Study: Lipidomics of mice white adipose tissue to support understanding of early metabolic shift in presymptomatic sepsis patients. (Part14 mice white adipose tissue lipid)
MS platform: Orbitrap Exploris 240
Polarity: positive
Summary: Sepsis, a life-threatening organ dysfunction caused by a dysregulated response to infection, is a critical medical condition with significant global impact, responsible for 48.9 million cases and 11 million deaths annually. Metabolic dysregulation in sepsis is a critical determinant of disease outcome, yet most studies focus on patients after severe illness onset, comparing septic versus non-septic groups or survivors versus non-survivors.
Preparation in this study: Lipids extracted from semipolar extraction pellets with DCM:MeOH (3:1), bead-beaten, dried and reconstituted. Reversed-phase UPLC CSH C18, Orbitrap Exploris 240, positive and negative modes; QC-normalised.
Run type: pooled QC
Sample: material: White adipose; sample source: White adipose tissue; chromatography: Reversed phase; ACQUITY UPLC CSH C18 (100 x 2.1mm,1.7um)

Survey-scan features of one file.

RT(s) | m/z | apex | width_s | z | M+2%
503 | 652.551 | 1.5e6 | 10 | 1 | 16
503 | 646.275 | 6.5e5 | 7 | 1 | -
503 | 943.227 | 6.3e5 | 10 | - | -
504 | 940.229 | 1.6e6 | 10 | 1 | 73
504 | 728.266 | 1.2e6 | 6 | 1 | 40
504 | 1014.250 | 5.7e5 | 10 | 1 | -
505 | 638.536 | 1.0e6 | 8 | 1 | -
505 | 968.260 | 2.7e6 | 10 | 1 | 71
505 | 804.226 | 1.2e6 | 8 | 1 | 60
505 | 916.197 | 7.5e5 | 8 | 1 | -
506 | 954.243 | 6.5e5 | 13 | - | -
507 | 839.197 | 8.6e5 | 15 | 1 | -
508 | 836.197 | 2.6e6 | 14 | 1 | 63
509 | 893.256 | 5.7e5 | 5 | - | -
509 | 606.510 | 7.0e6 | 8 | 1 | 9
509 | 656.525 | 1.0e6 | 10 | 1 | -
510 | 611.465 | 3.0e6 | 9 | 1 | 12
510 | 634.541 | 1.3e6 | 7 | 1 | -
510 | 864.230 | 1.1e6 | 11 | - | -
510 | 865.231 | 9.8e5 | 10 | 1 | 45
510 | 766.537 | 6.0e5 | 11 | - | -
511 | 718.575 | 3.6e6 | 23 | 1 | 12
511 | 627.439 | 2.1e6 | 8 | 1 | 14
511 | 648.556 | 5.7e5 | 8 | 1 | -
511 | 797.588 | 1.6e6 | 9 | 1 | -
512 | 702.212 | 2.6e6 | 8 | 1 | -
512 | 794.605 | 9.2e5 | 12 | - | -
513 | 792.591 | 1.5e6 | 16 | 1 | -
513 | 796.584 | 2.8e6 | 10 | - | -
513 | 1028.225 | 8.7e5 | 7 | 1 | 82
513 | 814.559 | 8.1e5 | 10 | 1 | 16
513 | 972.165 | 6.1e5 | 9 | 1 | 76
513 | 764.520 | 5.9e5 | 10 | 1 | -
515 | 772.585 | 3.6e6 | 12 | - | -
515 | 1045.205 | 1.8e6 | 9 | 1 | 64
516 | 554.515 | 2.9e6 | 8 | 1 | 8
516 | 1044.204 | 1.7e6 | 9 | - | -
516 | 1048.201 | 7.2e5 | 9 | - | -
516 | 627.604 | 6.0e5 | 7 | 1 | -
516 | 1118.278 | 5.7e5 | 15 | - | -
516 | 596.169 | 5.3e6 | 8 | 1 | 39
516 | 536.504 | 3.4e6 | 9 | 1 | 7
516 | 774.544 | 1.9e6 | 11 | 1 | 16
516 | 576.497 | 1.4e6 | 7 | 1 | 8
516 | 1062.216 | 1.1e6 | 18 | 1 | 84
518 | 612.499 | 5.7e5 | 9 | - | -
522 | 724.528 | 1.1e6 | 9 | 1 | 18
522 | 987.182 | 6.8e5 | 7 | - | -
523 | 742.575 | 1.9e6 | 13 | 1 | -
524 | 996.201 | 3.0e6 | 9 | 1 | 88
524 | 975.083 | 1.2e6 | 9 | 1 | 96
525 | 1010.216 | 6.3e6 | 9 | 1 | 83
525 | 768.590 | 6.0e6 | 10 | 1 | 11
525 | 1000.199 | 9.1e5 | 9 | - | -
526 | 982.185 | 8.2e6 | 9 | 1 | 78
526 | 910.218 | 4.6e6 | 11 | 1 | 82
526 | 875.182 | 3.2e6 | 8 | 1 | 68
526 | 1074.287 | 3.2e6 | 9 | 1 | 99
526 | 853.232 | 2.9e6 | 11 | - | -
526 | 880.261 | 1.8e6 | 12 | 1 | 68
526 | 728.266 | 1.7e6 | 13 | 1 | 38
526 | 938.248 | 1.5e6 | 11 | 1 | 71
526 | 855.229 | 1.2e6 | 12 | - | -
526 | 890.234 | 1.0e6 | 8 | 1 | 23
526 | 889.233 | 8.6e5 | 7 | - | -
526 | 980.169 | 6.6e5 | 6 | 1 | -
526 | 820.207 | 5.7e5 | 9 | 1 | 61
526 | 716.523 | 1.3e6 | 10 | 1 | 24
526 | 750.543 | 1.3e6 | 11 | 1 | -
526 | 1239.156 | 5.8e5 | 10 | - | -
528 | 856.228 | 6.4e5 | 11 | - | -
533 | 760.201 | 2.5e6 | 9 | 1 | 53
535 | 1149.306 | 1.8e6 | 11 | 1 | 66
535 | 766.538 | 7.8e5 | 11 | 1 | -
535 | 735.573 | 7.2e5 | 11 | - | -
536 | 772.585 | 7.0e6 | 13 | 1 | 12
536 | 674.513 | 4.6e6 | 11 | 1 | 10
536 | 794.606 | 3.2e6 | 13 | 1 | 16
536 | 1148.306 | 1.5e6 | 11 | - | -
538 | 912.199 | 1.1e6 | 5 | - | -
538 | 1240.155 | 5.9e5 | 9 | 1 | 45
538 | 1125.101 | 6.9e5 | 10 | - | -
539 | 1134.200 | 5.7e6 | 11 | - | -
539 | 1147.217 | 2.4e6 | 10 | 1 | 61
539 | 1136.197 | 2.3e6 | 11 | - | -
539 | 1127.099 | 6.9e5 | 11 | - | -
539 | 1087.144 | 6.3e5 | 9 | 1 | 96
539 | 688.588 | 6.0e5 | 9 | 1 | -
539 | 968.254 | 5.9e5 | 6 | - | -
540 | 913.199 | 1.1e6 | 7 | 1 | 41
540 | 969.256 | 6.0e5 | 6 | - | -
540 | 674.572 | 3.1e6 | 9 | 1 | 13
541 | 660.557 | 6.8e6 | 8 | 1 | 12
541 | 1132.201 | 5.8e6 | 11 | 1 | -
541 | 1135.200 | 3.6e6 | 11 | - | -
541 | 1146.217 | 2.4e6 | 10 | - | -
541 | 615.498 | 1.6e6 | 8 | 1 | 13
541 | 1137.195 | 1.1e6 | 11 | 1 | 20
541 | 1251.972 | 8.4e5 | 7 | 1 | 43
541 | 1126.101 | 6.4e5 | 10 | - | -
542 | 1166.228 | 1.1e6 | 10 | 1 | 16
542 | 1131.186 | 6.7e5 | 10 | - | -
542 | 702.214 | 2.6e6 | 228 | 1 | -
543 | 746.510 | 1.5e6 | 10 | 1 | 15
543 | 656.525 | 8.5e5 | 9 | 1 | -
544 | 798.599 | 9.0e5 | 14 | 1 | -
545 | 733.613 | 9.3e5 | 9 | - | -
545 | 986.310 | 1.2e6 | 10 | - | -
547 | 731.606 | 7.7e6 | 10 | 1 | -
547 | 744.590 | 4.4e6 | 11 | 1 | 11
547 | 1073.236 | 3.5e6 | 12 | 1 | 43
547 | 1072.235 | 3.1e6 | 12 | - | -
547 | 909.227 | 2.9e6 | 9 | - | -
547 | 1049.202 | 2.4e6 | 14 | - | -
547 | 802.163 | 2.1e6 | 8 | 1 | 32
547 | 908.239 | 1.8e6 | 8 | - | -
547 | 931.200 | 1.2e6 | 8 | 1 | 93
547 | 1086.250 | 1.1e6 | 13 | 1 | 94
547 | 714.250 | 6.7e6 | 9 | 1 | 54
547 | 968.297 | 2.7e6 | 10 | 1 | 78
547 | 801.162 | 2.2e6 | 9 | - | -
547 | 886.342 | 1.9e6 | 8 | 1 | 69
547 | 1075.290 | 1.7e6 | 9 | 1 | 65
547 | 947.179 | 1.3e6 | 8 | 1 | 85
547 | 987.309 | 5.6e5 | 9 | - | -
548 | 982.312 | 4.8e6 | 10 | 1 | 75
548 | 1074.291 | 1.4e6 | 10 | - | -
549 | 910.222 | 4.2e6 | 10 | 1 | 53
549 | 956.154 | 8.4e5 | 11 | - | -
549 | 1050.203 | 1.1e6 | 14 | - | -
550 | 914.217 | 7.0e5 | 10 | - | -
551 | 1100.266 | 3.3e6 | 14 | 1 | 94
551 | 524.504 | 9.2e5 | 8 | 1 | -
551 | 552.535 | 8.1e5 | 8 | 1 | -
551 | 538.519 | 5.8e5 | 8 | 1 | -
551 | 461.435 | 7.9e5 | 8 | 1 | -
552 | 479.446 | 1.6e6 | 8 | 1 | -
552 | 754.538 | 6.6e5 | 10 | 1 | -
552 | 804.225 | 6.0e5 | 10 | 1 | 53
553 | 750.543 | 4.9e6 | 16 | 1 | 15
553 | 654.211 | 1.3e6 | 10 | 1 | 37
555 | 756.551 | 1.4e6 | 10 | 1 | -
556 | 660.556 | 6.1e5 | 9 | 1 | -
556 | 637.481 | 1.0e6 | 9 | - | -
557 | 594.244 | 8.0e6 | 9 | 1 | 32
557 | 633.529 | 9.3e5 | 9 | - | -
557 | 792.592 | 6.9e5 | 11 | - | -
557 | 653.454 | 6.7e5 | 10 | - | -
558 | 922.218 | 1.2e6 | 9 | 1 | -
559 | 950.249 | 1.4e6 | 9 | 1 | 75
560 | 840.575 | 6.5e5 | 13 | 1 | 23
561 | 770.605 | 1.0e6 | 18 | - | -
562 | 820.204 | 1.3e6 | 11 | 1 | -
564 | 1194.818 | 8.8e5 | 9 | 1 | -
564 | 822.204 | 8.3e5 | 9 | - | -
564 | 1132.201 | 1.5e6 | 18 | - | -
564 | 954.300 | 1.0e6 | 9 | - | -
564 | 1136.193 | 5.8e5 | 13 | - | -
567 | 1134.199 | 1.3e6 | 17 | 1 | -
567 | 890.281 | 9.5e5 | 9 | 1 | -
568 | 760.238 | 4.6e6 | 12 | 1 | 59
568 | 1147.217 | 6.4e5 | 13 | 1 | 56
568 | 730.574 | 1.4e6 | 13 | 1 | -
569 | 834.220 | 7.9e6 | 9 | 1 | 70
569 | 702.533 | 5.8e5 | 9 | - | -
570 | 703.469 | 7.4e5 | 5 | - | -
570 | 933.203 | 5.8e5 | 5 | 1 | -
570 | 687.497 | 7.3e5 | 6 | - | -
571 | 700.528 | 6.2e6 | 8 | 1 | -
571 | 850.307 | 3.2e6 | 11 | 1 | -
571 | 783.068 | 1.4e6 | 9 | - | -
571 | 863.324 | 1.2e6 | 13 | - | -
571 | 910.233 | 1.2e6 | 5 | - | -
571 | 706.573 | 1.1e6 | 10 | - | -
571 | 854.248 | 9.2e5 | 38 | - | -
571 | 920.563 | 9.0e5 | 3 | - | -
572 | 1107.169 | 6.2e6 | 10 | 1 | 29
572 | 985.238 | 2.0e6 | 16 | 1 | 53
572 | 757.621 | 1.8e6 | 9 | 1 | -
572 | 772.075 | 1.3e6 | 10 | 2 | -
572 | 845.540 | 1.0e6 | 13 | - | -
572 | 742.539 | 9.4e5 | 8 | - | -
572 | 1150.303 | 7.6e5 | 9 | - | -
572 | 987.546 | 5.8e5 | 6 | - | -
572 | 760.657 | 6.0e6 | 9 | - | -
572 | 799.546 | 3.0e6 | 10 | 1 | -
572 | 984.238 | 1.9e6 | 16 | - | -
572 | 839.211 | 1.7e6 | 12 | - | -
572 | 908.240 | 1.2e6 | 10 | - | -
573 | 203.086 | 2.7e6 | 9 | - | -
573 | 1159.848 | 1.1e6 | 8 | 2 | -
573 | 878.339 | 7.1e5 | 12 | - | -
574 | 779.559 | 1.8e6 | 8 | 2 | -
574 | 771.575 | 1.8e6 | 8 | 1 | -
574 | 833.673 | 1.7e6 | 12 | 1 | -
574 | 268.978 | 1.4e6 | 8 | - | -
574 | 1074.287 | 1.4e6 | 10 | 1 | -
574 | 204.573 | 1.3e6 | 10 | - | -
574 | 894.300 | 1.1e6 | 4 | - | -
574 | 415.037 | 9.7e5 | 9 | - | -
